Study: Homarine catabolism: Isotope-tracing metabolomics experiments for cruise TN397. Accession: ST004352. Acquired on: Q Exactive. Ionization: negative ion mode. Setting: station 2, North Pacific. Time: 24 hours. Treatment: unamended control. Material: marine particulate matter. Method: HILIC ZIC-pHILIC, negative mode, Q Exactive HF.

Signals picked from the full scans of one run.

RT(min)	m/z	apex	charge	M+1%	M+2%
10.76	160.0608	1.3e5	-	-	-
10.76	597.4954	8.7e4	-	-	-
10.76	253.0931	5.7e4	-	-	-
10.77	462.9901	3.0e5	1	42	-
10.77	94.9240	2.7e5	-	-	-
10.77	595.4985	8.5e4	-	-	-
10.77	438.4854	6.9e4	-	-	-
10.77	381.4880	6.5e4	-	-	-
10.77	569.9951	6.5e4	-	-	-
10.77	696.6654	5.6e4	-	-	-
10.77	154.0267	5.4e4	-	-	-
10.79	124.0507	1.5e5	-	-	-
10.79	596.4967	9.9e4	-	-	-
10.79	516.9918	7.9e4	-	-	-
10.79	598.4937	6.9e4	-	-	-
10.79	513.9965	5.8e4	-	-	-
10.79	458.9961	5.0e4	-	-	-
10.79	621.0011	4.8e4	-	-	-
10.80	460.9931	1.8e5	-	-	-
10.80	277.0932	1.5e5	-	-	-
10.80	91.9656	1.4e5	-	-	-
10.80	490.4903	9.3e4	-	-	-
10.80	622.9981	8.0e4	-	-	-
10.80	695.9993	6.4e4	-	-	-
10.80	594.5006	4.8e4	-	-	-
10.80	571.9928	4.8e4	-	-	-
10.82	329.4832	2.1e5	-	-	-
10.82	331.4803	1.3e5	-	-	-
10.82	357.9820	1.1e5	-	-	-
10.82	99.0189	8.5e4	-	-	-
10.82	570.9935	6.4e4	-	-	-
10.82	694.6678	6.0e4	-	-	-
10.82	465.9856	5.8e4	-	-	-
10.82	434.4913	5.5e4	-	-	-
10.82	203.0560	5.4e4	-	-	-
10.82	730.0050	4.9e4	1	55	109
10.82	514.9943	4.9e4	3	54	-
10.82	498.9915	4.8e4	-	-	-
10.82	492.4874	4.7e4	-	-	-
10.84	330.4818	1.6e5	-	-	-
10.84	199.9699	1.3e5	-	-	-
10.84	515.9932	1.2e5	-	-	-
10.84	838.0075	9.9e4	1	50	44
10.84	110.9158	9.7e4	-	-	-
10.84	435.4896	9.2e4	-	-	-
10.84	466.9839	8.6e4	-	-	-
10.84	622.0001	7.4e4	-	-	-
10.84	837.0091	5.9e4	3	102	-
10.84	694.0027	5.5e4	-	-	-
10.84	413.9808	5.2e4	-	-	-
10.85	303.9800	3.1e5	-	-	-
10.85	106.9217	2.3e5	-	-	-
10.85	407.9896	1.6e5	-	-	-
10.85	489.4916	1.4e5	-	-	-
10.85	461.9915	1.2e5	-	-	-
10.85	517.9903	1.0e5	1	52	-
10.85	623.9968	9.8e4	-	-	-
10.85	437.4868	8.6e4	-	-	-
10.85	252.9737	7.3e4	-	-	-
10.85	543.4936	7.1e4	-	-	-
10.85	353.9878	6.8e4	-	-	-
10.85	332.4789	6.4e4	-	-	-
10.85	626.9924	5.4e4	-	-	-
10.85	693.3381	4.7e4	-	-	-
10.87	246.9825	2.3e5	-	-	-
10.87	250.9766	2.3e5	-	-	-
10.87	355.9848	1.8e5	-	-	-
10.87	327.4861	1.1e5	-	-	-
10.87	382.4864	8.2e4	-	-	-
10.87	625.9940	6.0e4	-	-	-
10.88	299.9859	1.9e5	-	-	-
10.88	436.4882	9.5e4	-	-	-
10.88	305.0883	8.1e4	-	-	-
10.88	302.9813	6.9e4	-	-	-
10.88	542.4951	6.2e4	-	-	-
10.90	144.9691	4.6e5	-	-	-
10.90	125.9454	3.2e5	-	-	-
10.90	248.9791	3.0e5	-	-	-
10.90	174.0766	1.7e5	-	-	-
10.90	358.9804	1.1e5	-	-	-
10.90	488.4933	9.3e4	-	-	-
10.90	383.4851	9.1e4	-	-	-
10.90	61.0174	5.3e4	-	-	-
10.90	599.4923	4.8e4	-	-	-
10.91	197.9728	5.7e5	-	-	-
10.91	301.9830	3.7e5	-	-	-
10.91	123.9483	3.3e5	-	-	-
10.91	108.9188	2.3e5	-	-	-
10.91	354.9864	2.2e5	-	-	-
10.91	409.9866	2.0e5	1	39	62
10.91	328.4847	2.0e5	-	-	-
10.91	305.9771	1.3e5	-	-	-
10.91	384.4835	7.0e4	-	-	-
10.91	677.0010	5.8e4	-	-	-
10.91	146.9662	5.6e4	-	-	-
10.91	544.4923	5.5e4	-	-	-
10.93	356.9834	2.6e5	-	-	-
10.93	464.9869	2.2e5	-	-	-
10.93	127.9425	1.1e5	-	-	-
10.93	408.9881	9.3e4	-	-	-
